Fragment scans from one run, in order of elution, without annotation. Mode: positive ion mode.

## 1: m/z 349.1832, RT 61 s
strong (>30%): 349.1833
medium (5-30%): 122.0570 132.9907 184.8921 233.1450 235.9125 249.9193 300.9210 317.1606 338.4098 347.1252 347.1647 347.2203 347.6618

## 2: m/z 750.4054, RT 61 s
strong (>30%): 709.3804 710.3842 711.3791
medium (5-30%): 712.3830
weak (<5%): 695.3504

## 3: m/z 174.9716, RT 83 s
strong (>30%): 97.9954 106.9998 116.0052 117.0036 137.0011 146.0060
medium (5-30%): 98.9874 107.9973 125.0123 137.9949 146.8261 147.0014 156.9632 174.9706

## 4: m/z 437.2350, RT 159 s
strong (>30%): 437.2351
medium (5-30%): 154.9791 305.1649 313.0201 360.8845 376.8884 435.2540
weak (<5%): 127.1643 213.9096 336.8957 352.9511 358.4199 359.2116 360.9639

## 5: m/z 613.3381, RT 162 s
strong (>30%): 613.3391
medium (5-30%): 174.0024 232.7924 328.9610 387.9684 443.1513 451.8366 473.8863 516.3727 519.4799 524.8098 539.1406 545.2996 611.3676

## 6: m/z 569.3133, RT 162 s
strong (>30%): 569.3113
medium (5-30%): 423.0851 468.8181 472.3584 545.4818 567.3047
weak (<5%): 200.8731 216.0953 350.8789 364.8690 425.8405 458.9592 476.8980 547.4934

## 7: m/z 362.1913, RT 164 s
strong (>30%): 362.1895
medium (5-30%): 133.0893 155.1001 160.0793 162.9653 166.0874 177.1106 220.9169 220.9731 221.9386 280.9793 309.1901 342.8540 360.1766

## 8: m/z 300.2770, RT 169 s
strong (>30%): 300.2782
medium (5-30%): 81.0522 128.9524 140.1441 205.1296 212.1288 225.0060 226.0132 239.2437 242.1058 264.2293 268.9803 275.0560 298.1444

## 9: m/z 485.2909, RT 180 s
strong (>30%): 413.2653 430.2960 466.3126 470.2873 485.2856
medium (5-30%): 93.0767 140.0617 191.0778 230.7926 244.9041 290.1675 327.1874 412.2780 439.2302

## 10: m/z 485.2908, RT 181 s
strong (>30%): 162.1407 195.1099 301.8432 309.2461 313.2206 330.2365 377.1046 400.7935 404.2274 412.2901 413.2720 455.0278 466.3097 470.2901

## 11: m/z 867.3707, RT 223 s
strong (>30%): 453.1663
medium (5-30%): 273.1054 437.1937 438.2053 441.3014 449.3272 453.0837 454.1737 454.8877 455.1660 491.7983 515.3647 534.7870 795.2073

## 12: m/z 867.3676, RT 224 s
strong (>30%): 453.1668
medium (5-30%): 454.1715 455.1656 456.1569
weak (<5%): 285.7201 437.1982 441.0177 535.0178 607.7149 713.1348 744.7499 863.5665

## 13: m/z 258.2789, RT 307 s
strong (>30%): 258.2776
medium (5-30%): 101.9505 118.0920 155.1817 159.1161 164.9426 169.2025 179.9614 192.9528 194.9206 207.1749 213.0135 229.1443 256.2563

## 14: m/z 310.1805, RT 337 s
strong (>30%): 310.1792
medium (5-30%): 141.0479 147.9204 203.0906 214.9966 248.9038 261.3065 261.9567 272.8917 290.0760 293.1653 294.9520 307.1846 308.1376

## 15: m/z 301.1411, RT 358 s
strong (>30%): 301.1395
medium (5-30%): 132.0946 136.0187 197.0131 217.0909 237.2253 241.9632 242.7874 245.0814 248.9820 255.9197 258.2799 282.8705 299.1947

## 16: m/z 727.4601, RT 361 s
strong (>30%): 727.4588
medium (5-30%): 226.9569 227.1275 372.8726 468.1499 498.8051 551.0726 579.7199 598.8268 652.2043 656.0729 659.2066 688.2108 693.8716

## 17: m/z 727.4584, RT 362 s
strong (>30%): 727.4600
medium (5-30%): 207.1006 333.1503 428.8598 590.8323 625.2307 638.7632 723.5216 725.0558
weak (<5%): 158.9731 243.1162 525.1102 673.7726 706.7380

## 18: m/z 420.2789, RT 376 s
strong (>30%): 420.2790
medium (5-30%): 97.0133 111.0399 149.0268 220.9288 249.9221 310.2093 314.0595 328.8274 350.8863 354.1900 368.2067 388.2253 418.3007

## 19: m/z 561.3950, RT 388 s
strong (>30%): 293.1729 561.3973
medium (5-30%): 224.9134 288.9254 289.1410 289.9165 294.1767 295.9045 314.8569 417.9098 478.1675 483.2467 511.5762 535.8504

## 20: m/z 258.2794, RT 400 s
strong (>30%): 258.2793
medium (5-30%): 78.9641 122.1031 140.9228 159.8377 177.0214 179.9568 189.1597 191.0228 193.9941 234.9504 236.9835 240.2731 256.2668

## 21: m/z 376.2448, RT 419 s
strong (>30%): 376.2461
medium (5-30%): 121.0979 124.0305 135.1128 164.1158 204.0874 232.0218 272.8819 274.8712 278.2040 336.9102 348.8500 369.2424 374.2484

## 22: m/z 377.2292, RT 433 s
strong (>30%): 377.2278
medium (5-30%): 135.0526 145.9458 227.9621 229.9466 236.9250 246.1201 248.9319 267.1927 268.1972 331.0396 361.2433 366.8977 374.2341

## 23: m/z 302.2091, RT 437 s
strong (>30%): 302.2080
medium (5-30%): 107.9658 150.0921 155.1172 158.9254 179.0632 189.1292 190.0841 194.9040 198.9733 237.2037 257.2246 280.8689 284.9394

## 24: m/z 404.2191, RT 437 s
strong (>30%): 404.2195
medium (5-30%): 136.0720 157.0816 164.9911 224.0633 235.0920 255.8527 267.1063 291.1985 292.8943 302.1817 310.8997 326.9097 367.1452

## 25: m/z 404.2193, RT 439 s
strong (>30%): 404.2198
medium (5-30%): 129.0428 140.9557 234.0860 259.1489 263.1272 268.0051 279.1108 296.1956 302.2097 306.1459 344.9614 347.8766 402.3662

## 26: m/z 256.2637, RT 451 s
strong (>30%): 256.2631
medium (5-30%): 214.9205
weak (<5%): 68.0478 116.9358 164.9606 168.0990 171.0327 185.9840 193.1742 193.9523 216.9619 236.1537 237.1180 245.2778

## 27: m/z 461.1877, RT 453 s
strong (>30%): 443.1769 444.1807 461.1881
medium (5-30%): 135.9608 185.9949 299.0557 314.1899 376.1620 380.3734 417.3608 419.1680 426.8593 444.8873 445.1841

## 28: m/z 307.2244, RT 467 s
strong (>30%): 307.2234
medium (5-30%): 121.0979 135.1174 149.1365 156.8899 168.1069 180.8041 206.0881 246.0921 259.2407 261.2550 282.1449 287.2266 305.2534

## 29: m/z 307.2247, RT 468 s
strong (>30%): 307.2246
medium (5-30%): 107.9701 118.0576 203.1785 220.9376 259.2405 264.0579 305.1600 305.2548
weak (<5%): 121.1023 124.1192 139.9863 181.1215 189.1651

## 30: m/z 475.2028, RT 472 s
strong (>30%): 475.2023
medium (5-30%): 135.0548 185.0894 238.1611 275.1416 307.1529 320.9496 332.1956 360.8840 369.4065 383.1497 416.3407 451.1300 472.7558

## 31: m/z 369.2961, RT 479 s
strong (>30%): 327.2305 369.2963
medium (5-30%): 214.0900 221.1567 222.9034 295.8979 299.1867 299.2453 301.0988 327.1335 328.2332 329.2437 345.2432 351.3265

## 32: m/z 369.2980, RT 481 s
strong (>30%): 327.2281 369.2963
medium (5-30%): 121.1000 184.8891 265.7713 328.1851 328.2309 328.2805 328.8524 334.9764 345.2406 351.7775 361.4211 367.2137

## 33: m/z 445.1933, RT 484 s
strong (>30%): 445.1900
medium (5-30%): 140.0498 179.0767 203.1301 214.9205 218.1390 220.9286 226.9506 245.1282 380.8431 398.8591 442.2004 442.8158 443.3344

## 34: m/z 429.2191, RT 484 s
strong (>30%): 429.2165
medium (5-30%): 232.1041 301.1553
weak (<5%): 160.0867 189.9953 193.0248 193.0746 226.9473 234.0998 264.0836 280.0558 413.1995 426.7194 427.3486

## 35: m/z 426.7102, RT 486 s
strong (>30%): 105.0719 106.0760 158.9783 215.9489 232.0991 280.9427 288.9307 289.9573 327.2054 327.3854 356.9041 424.2237 424.2962 426.7080

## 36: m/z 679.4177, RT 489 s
strong (>30%): 679.4200
medium (5-30%): 158.9606 304.3377 371.2258 408.9143 571.9735 586.0867 586.7952 590.3053
weak (<5%): 429.2103 555.8531 599.6942 676.2832 677.4146

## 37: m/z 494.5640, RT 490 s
strong (>30%): 494.5626
medium (5-30%): 86.8927 218.9275 221.0470 241.9261 356.9176 379.1089 408.8298 422.2499 429.2216 435.2389 467.1901 491.3029 492.5663

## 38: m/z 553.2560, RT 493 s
strong (>30%): 553.2569
medium (5-30%): 95.0125 117.9971 133.0916 188.0964 191.0696 223.1025 414.8562 418.8781 484.3853 528.3403 531.9926 545.9366 550.3866

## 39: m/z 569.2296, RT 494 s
strong (>30%): 569.2286
medium (5-30%): 158.9658 226.9481 294.9346 342.2316 362.9450 430.9240 499.3347 535.8278 538.7896 547.7517 567.5892

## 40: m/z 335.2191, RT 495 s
strong (>30%): 335.2195
medium (5-30%): 100.0634 131.0809 139.0036 149.0230 168.0319 215.9049 221.0824 223.0925 237.0782 246.8574 294.2053 333.1395 333.2462

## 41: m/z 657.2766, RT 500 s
strong (>30%): 639.2657 657.2769
medium (5-30%): 640.2701 641.2681
weak (<5%): 277.1358 416.9785 433.1777 455.7664 487.8997 519.9196 545.3018 573.7121 598.2328 655.2625

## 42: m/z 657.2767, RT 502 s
strong (>30%): 657.2755
medium (5-30%): 639.2629 640.2669 641.2669 655.2535
weak (<5%): 187.1149 325.1995 357.1170 430.8406 551.0821 578.9153 584.7962 596.8076 655.4615

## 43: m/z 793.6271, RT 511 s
strong (>30%): 221.1758 250.1773 408.3043 409.3119
medium (5-30%): 164.1049 178.1206 206.1526 220.1652 222.1820 236.1662 266.1711 267.1702 362.3079 410.3149

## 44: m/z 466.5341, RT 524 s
strong (>30%): 466.5334
medium (5-30%): 109.0358 135.0018 142.0615 232.9262 258.8897 296.8230 353.2653 378.8266 430.9154 447.3174 463.2998 463.3571 464.3155

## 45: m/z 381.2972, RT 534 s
strong (>30%): 381.2987
medium (5-30%): 107.9681 109.1044 175.0753 180.0744 185.1059 191.8848 226.9449 267.0451 267.1231 312.1053 313.2209 314.2069 321.1534

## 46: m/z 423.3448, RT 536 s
strong (>30%): 423.3453
medium (5-30%): 231.7610 285.1413 288.9276 296.1853 296.8776 303.9421 313.2074 331.2272 357.1496 379.2602 403.1196 407.0491 421.3059

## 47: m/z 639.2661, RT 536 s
strong (>30%): 639.2631
medium (5-30%): 204.8044 235.1242 262.8948 262.9174 278.1839 341.8449 372.1775 383.2628 386.2532 554.7136 635.3640 636.0816 636.3991

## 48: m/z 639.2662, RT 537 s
strong (>30%): 639.2641
medium (5-30%): 329.8565 576.3752 637.2578
weak (<5%): 158.9606 263.9769 288.9357 329.2243 354.2567 359.0791 571.3168 592.3040 627.0186 635.7300

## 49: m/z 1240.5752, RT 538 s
strong (>30%): 639.2652 640.2719
medium (5-30%): 135.0017 158.9623 524.1212 613.2556 639.3740 640.0227 641.2687 642.2600 1191.2820
weak (<5%): 430.9190 637.2567 833.0065

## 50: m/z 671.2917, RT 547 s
strong (>30%): 671.2925
medium (5-30%): 120.9862 140.1464 226.9510 288.9284 362.9250 375.2593 378.3538 406.2345 546.2665 566.2255 594.9810 640.2795 662.6760

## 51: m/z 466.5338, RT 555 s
strong (>30%): 466.5323
medium (5-30%): 271.3158
weak (<5%): 107.0312 191.1245 194.9292 198.0453 214.2530 242.2730 251.0781 262.9303 292.8961 412.8680 442.1796 463.3738

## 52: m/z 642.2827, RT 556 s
strong (>30%): 226.9558 642.2820
medium (5-30%): 259.0880 261.1455 283.2520 342.7876 383.1616 433.1696 505.3920 561.2719 575.3773 576.8486 631.3921 639.2741

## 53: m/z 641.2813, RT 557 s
strong (>30%): 641.2820
weak (<5%): 211.1012 226.9529 234.0971 281.1330 305.9581 313.3617 338.9701 430.9154 437.1931 477.0111 512.8019 618.2889 639.3392

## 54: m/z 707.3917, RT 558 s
strong (>30%): 707.3897
medium (5-30%): 106.9529 158.9624 184.8918 226.9535 367.1836 405.0717 413.2682 432.8339 435.7787 506.9500 586.4045 658.6752 705.5117

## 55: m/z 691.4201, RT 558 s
strong (>30%): 691.4178
medium (5-30%): 135.0525 156.9845 310.1003 355.2726 457.9870 469.1235 539.0615 540.8882 568.1758 633.3436 682.6874 687.4232 688.2791

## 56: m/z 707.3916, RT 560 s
strong (>30%): 707.3909
medium (5-30%): 158.9603 226.9448 306.8978 362.9354 420.8557 451.3997 476.3013 476.3882 539.4719 568.8875 575.0967 603.2023 627.7601

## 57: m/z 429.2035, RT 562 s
strong (>30%): 218.1023 429.2026
medium (5-30%): 111.8572 116.0530 122.9027 134.9162 172.1171 173.1178 219.1039 220.0984 226.9493 293.3221 388.8117 427.3116

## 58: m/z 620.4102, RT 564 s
strong (>30%): 620.4084
medium (5-30%): 105.0516 262.9306 274.1393 288.9248 350.8939 361.2400 406.9693 460.1411 486.8546 550.3494 553.2855 617.4050 618.4384

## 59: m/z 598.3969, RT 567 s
strong (>30%): 598.3981
medium (5-30%): 262.9271 288.9312 315.1324 413.8210 446.2274 461.2769 492.8932 522.6051 523.2878 565.4666 588.1652 595.9352 596.2048

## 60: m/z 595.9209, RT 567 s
strong (>30%): 158.9648 171.0223 268.8267 297.3167 305.9160 336.2599 378.8145 461.2752 472.8079 473.2451 494.5737 495.3840 541.3607 594.2820

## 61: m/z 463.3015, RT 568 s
strong (>30%): 463.3034
medium (5-30%): 123.1611 141.9241 225.1826 226.9541 294.8687 351.1702 371.0579 378.8812 415.2459 436.2244 459.7360 460.2909 461.2788

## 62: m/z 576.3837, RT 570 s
strong (>30%): 576.3836
medium (5-30%): 226.9530 256.2642 305.1650 306.9093 331.2031 371.1458 377.0894 424.8966 439.2513 468.7752 565.9023 573.8942 574.4122

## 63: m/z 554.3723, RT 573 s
strong (>30%): 554.3701
medium (5-30%): 149.0593 172.1145 186.1170 273.8852 298.1750 357.2484 535.2238 550.7081 552.5919
weak (<5%): 190.0528 353.8185 551.8950 552.3956

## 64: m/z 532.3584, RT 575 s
strong (>30%): 532.3576
medium (5-30%): 188.1042 253.1381 254.1461 350.8931 358.7733 490.6727 509.9969 524.4260 529.3711 529.8826
weak (<5%): 396.7232 500.2280 521.8768

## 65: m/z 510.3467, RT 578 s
strong (>30%): 508.5806 510.3472
medium (5-30%): 191.9067 261.1809 284.3034 286.2717 298.1684 306.8951 322.7421 323.2242 373.7111 399.2490 471.8114 499.3695

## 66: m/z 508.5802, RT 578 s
strong (>30%): 508.5804
medium (5-30%): 175.0251 214.9965 242.2854 290.9307 369.7166 371.1577 397.2345 440.1481 442.8747 455.3844 482.4815 505.9918 506.4978

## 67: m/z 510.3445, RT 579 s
strong (>30%): 508.5786 510.3446
medium (5-30%): 221.1387 256.2606 256.3148 264.8960 284.3285 306.8984 358.7662 417.1534 499.3698 507.8737 508.3705 508.4810

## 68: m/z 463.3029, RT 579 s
strong (>30%): 136.0745 141.9617 430.2789 441.1715 460.2046 463.3018
medium (5-30%): 95.0512 178.9755 242.2853 287.0904 329.2351 416.1946 421.3630 428.1060

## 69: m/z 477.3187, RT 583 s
strong (>30%): 477.3161
medium (5-30%): 153.0530 475.3273
weak (<5%): 154.0557 222.2319 226.9773 232.1336 365.1945 387.0785 432.3658 435.2219 474.4273 474.4951 475.2730

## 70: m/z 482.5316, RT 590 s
strong (>30%): 480.5510
medium (5-30%): 97.0641 126.0980 154.0582 158.9656 168.8972 171.0613 226.9460 243.1627 300.8927 363.1483 479.3288 480.2976 480.3293

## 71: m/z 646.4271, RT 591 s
strong (>30%): 646.4283
medium (5-30%): 226.9519 229.1447 263.1564 285.1414 294.9419 403.2157 414.2738 477.2570 504.2878 586.4204 643.4792 643.9010 644.4115

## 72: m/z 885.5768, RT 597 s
strong (>30%): 413.2664 495.2994
medium (5-30%): 301.1422 414.2706 494.5650 495.5691 496.3028 497.3073 885.5713

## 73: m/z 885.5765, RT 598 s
strong (>30%): 413.2639 494.5659 495.3006 495.5637
medium (5-30%): 226.9539 301.1276 340.2386 414.2697 496.3023 496.5698 498.5428 613.0338 804.7535 885.5792

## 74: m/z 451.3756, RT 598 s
strong (>30%): 413.2659 451.3740
medium (5-30%): 184.8918 192.1079 210.1139 210.1506 303.8275 340.0624 413.0457 414.2654 449.2804
weak (<5%): 164.9862 198.1937 300.1545

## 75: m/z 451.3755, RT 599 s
strong (>30%): 413.2650 451.3789
medium (5-30%): 158.9609 164.1184 200.8619 209.1021 210.1201 228.1187 242.9119 295.1146 333.1619 371.1497 414.2708 415.1241

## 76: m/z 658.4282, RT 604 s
strong (>30%): 658.4250
medium (5-30%): 226.9508 229.1203 229.1421 246.1495 252.8751 274.1447 292.1568 314.1389 459.8627 487.2834 538.3878 598.4138 599.4030

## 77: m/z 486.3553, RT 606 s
strong (>30%): 172.1150 486.3558
medium (5-30%): 116.0539 173.1179
weak (<5%): 118.0489 174.1090 275.8023 276.2619 339.0063 355.3590 366.9092 374.2311 441.1319 453.3055

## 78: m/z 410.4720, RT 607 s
strong (>30%): 109.1042 177.0398 195.1710 198.1153 226.9596 252.0945 268.2983 277.0696 301.1441 308.0606 329.8385 410.4740
medium (5-30%): 320.3652 378.2105

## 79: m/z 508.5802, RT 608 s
strong (>30%): 508.5806
medium (5-30%): 152.0617 172.0574 184.8922 200.2419 204.9870 226.9497 276.8118 281.2834 288.9128 371.1574 414.7964 492.5397 506.4179

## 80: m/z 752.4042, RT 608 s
strong (>30%): 709.3836 710.3842 711.3795
medium (5-30%): 286.3049 291.1925 391.2766 413.2679 414.2771 673.4382 694.3423 712.3820 713.3889 749.4973 750.5057

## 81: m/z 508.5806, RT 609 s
strong (>30%): 508.5794
medium (5-30%): 256.2609 257.3038 270.3334 306.8969 322.1099 345.3536 371.1562 413.2701 423.3021 506.2655 506.5613
weak (<5%): 288.9214 368.4323

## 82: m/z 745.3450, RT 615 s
strong (>30%): 745.3433
medium (5-30%): 226.9493 709.3826
weak (<5%): 252.8697 362.9201 413.2593 420.8817 430.9189 442.7789 470.9021 659.4787 718.8969 742.4975 743.3547

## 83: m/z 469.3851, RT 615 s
strong (>30%): 466.5352 467.5344 469.3862
medium (5-30%): 195.0573 343.1235 427.0039
weak (<5%): 228.9552 245.9925 269.2025 300.1137 356.3803 427.3247 467.2211 467.2684

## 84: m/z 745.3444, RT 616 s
strong (>30%): 745.3445
medium (5-30%): 709.3779
weak (<5%): 200.9460 226.9502 303.7683 610.9410 640.2812 642.2598 644.3345 709.4570 709.9158 737.0771 737.9310 743.3376

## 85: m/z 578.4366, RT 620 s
strong (>30%): 578.4398
medium (5-30%): 158.9634 228.9493 244.1667 362.8648 409.8049 480.5257 492.5583 495.7482 523.3661 575.4125 575.8652 576.4167 576.9259

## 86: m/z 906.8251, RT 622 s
strong (>30%): 226.9520
medium (5-30%): 158.9604 227.9550 362.9276 385.2534 430.9073 528.9589 566.8867 569.2415 651.4796 702.8459 715.8272 770.8519 771.8489

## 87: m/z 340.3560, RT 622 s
strong (>30%): 340.3565
medium (5-30%): 97.1016 322.3135 338.3373
weak (<5%): 135.1152 149.1333 254.2799 268.2563 284.2886 302.2204

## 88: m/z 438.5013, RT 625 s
strong (>30%): 438.5018
medium (5-30%): 158.9632 184.8973 203.0508 236.9006 257.1568 284.2917 288.9347 340.3490 371.2106 436.2112
weak (<5%): 436.4584

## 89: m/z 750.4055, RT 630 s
strong (>30%): 709.3761 710.3857 711.3805
medium (5-30%): 109.0627 226.9499 429.2723 614.8488 670.8831 683.9937 693.3484 696.3801 712.3788 746.8297 747.3514

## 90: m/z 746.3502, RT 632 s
strong (>30%): 709.3788
medium (5-30%): 119.9551 158.9581 200.9512 226.9512 350.8264 358.8152 386.8557 411.1106 430.9128 672.6006 710.3762 744.3373 744.8351

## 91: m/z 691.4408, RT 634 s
strong (>30%): 251.0910 691.4419
medium (5-30%): 149.0652 205.0849 226.9549 233.0821 252.0882 269.1005 519.2946 520.2943 632.4244 633.4304 688.4763 689.5006

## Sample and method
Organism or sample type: Cyanobacteria
Mass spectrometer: maXis
Preparation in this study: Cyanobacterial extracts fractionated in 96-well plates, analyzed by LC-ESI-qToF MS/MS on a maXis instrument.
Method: LC-ESI-qToF MS/MS, maXis
Title: Cyanobacteria
MassIVE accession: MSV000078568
